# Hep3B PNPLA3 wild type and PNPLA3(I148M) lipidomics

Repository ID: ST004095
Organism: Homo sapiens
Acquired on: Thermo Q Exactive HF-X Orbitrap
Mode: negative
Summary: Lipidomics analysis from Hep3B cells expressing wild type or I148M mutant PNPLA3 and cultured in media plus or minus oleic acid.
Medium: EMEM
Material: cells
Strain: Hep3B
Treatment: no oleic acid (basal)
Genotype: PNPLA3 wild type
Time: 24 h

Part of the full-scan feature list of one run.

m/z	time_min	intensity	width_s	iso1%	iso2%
212.881	0.66	6.8e4	28	-	-
224.803	0.66	4.4e4	22	-	-
210.884	0.67	1.0e5	30	-	-
211.830	0.83	2.6e5	4	-	-
214.488	0.83	2.4e5	4	-	-
206.839	0.83	2.1e5	3	-	-
279.039	0.83	6.2e4	5	-	-
225.897	0.83	5.3e4	5	-	-
302.833	0.83	4.0e4	9	-	-
302.826	0.84	2.2e5	4	-	-
242.995	0.84	9.3e4	5	-	-
269.212	0.84	6.3e4	6	-	-
289.068	0.84	6.3e4	11	-	-
296.890	0.86	2.5e5	5	-	-
240.928	0.86	2.4e5	5	-	-
228.903	0.86	2.3e5	3	-	-
308.916	0.86	2.2e5	5	-	-
298.887	0.86	1.8e5	3	-	-
243.062	0.86	1.5e5	11	-	-
288.859	0.86	9.6e4	6	-	-
312.095	0.86	8.5e4	11	-	-
242.080	0.87	3.2e5	6	-	-
214.048	0.87	3.1e5	6	-	-
374.907	0.87	2.7e5	4	-	-
264.934	0.87	2.3e5	3	-	-
452.923	0.87	2.2e5	5	8	-
332.922	0.87	1.7e5	3	-	-
520.910	0.87	1.5e5	5	-	-
226.966	0.87	1.2e5	10	-	-
202.928	0.87	1.1e5	5	-	-
369.044	0.87	1.1e5	7	23	-
310.931	0.87	9.8e4	11	-	-
298.943	0.87	8.6e4	4	-	-
578.869	0.87	7.9e4	6	-	-
370.088	0.87	7.7e4	4	-	-
468.896	0.87	5.8e4	4	-	-
526.856	0.87	3.9e4	3	-	-
444.891	0.87	3.6e4	5	-	-
242.943	0.89	2.2e5	13	-	-
487.306	0.89	1.9e5	6	27	39
